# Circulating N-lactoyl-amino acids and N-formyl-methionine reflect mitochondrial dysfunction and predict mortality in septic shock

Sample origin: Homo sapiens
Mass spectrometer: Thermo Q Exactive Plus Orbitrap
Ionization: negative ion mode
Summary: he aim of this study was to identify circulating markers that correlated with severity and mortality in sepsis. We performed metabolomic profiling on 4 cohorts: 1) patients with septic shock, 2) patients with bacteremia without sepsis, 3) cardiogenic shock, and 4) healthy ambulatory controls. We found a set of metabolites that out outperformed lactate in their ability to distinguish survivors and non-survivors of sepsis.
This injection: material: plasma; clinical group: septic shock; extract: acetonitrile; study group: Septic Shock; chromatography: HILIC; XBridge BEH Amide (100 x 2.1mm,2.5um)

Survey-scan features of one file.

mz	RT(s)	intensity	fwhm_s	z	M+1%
242.013	87	6.9e6	8	1	9
158.061	87	4.5e6	5	-	-
224.062	87	4.5e6	5	2	19
253.049	87	4.2e6	3	-	-
197.155	87	3.5e6	5	1	13
237.150	87	2.3e6	5	-	-
144.046	87	2.1e6	5	-	-
141.017	87	2.0e6	7	1	4
297.244	87	1.9e6	5	1	23
311.096	87	1.8e6	5	1	16
254.041	87	1.6e6	3	-	-
295.228	87	1.5e6	5	1	17
156.012	87	1.4e6	5	-	-
299.259	87	1.2e6	5	-	-
173.987	87	1.1e6	3	-	-
239.093	88	7.6e6	6	1	13
195.139	88	1.8e6	6	1	11
178.087	88	1.2e6	5	-	-
225.070	88	1.1e6	6	2	24
115.040	90	4.4e6	7	1	6
101.061	90	3.6e6	6	1	6
223.098	91	1.2e8	7	1	13
293.176	91	8.3e6	6	1	19
840.576	91	5.2e6	7	1	51
179.108	91	5.1e6	8	1	11
171.139	91	5.0e6	8	1	11
864.577	91	2.5e6	6	1	49
868.608	91	2.4e6	6	1	50
421.224	91	2.1e6	6	1	24
193.123	91	1.9e6	7	1	13
866.591	91	1.2e6	7	1	49
137.024	91	1.1e6	9	-	-
241.181	91	1.1e6	7	1	13
254.001	92	5.7e6	6	1	10
292.102	92	4.5e6	6	1	17
269.086	92	1.7e6	7	1	12
746.514	92	1.5e6	5	1	50
748.529	92	1.3e6	5	1	36
218.024	92	1.2e6	6	-	-
816.576	93	6.8e6	7	1	49
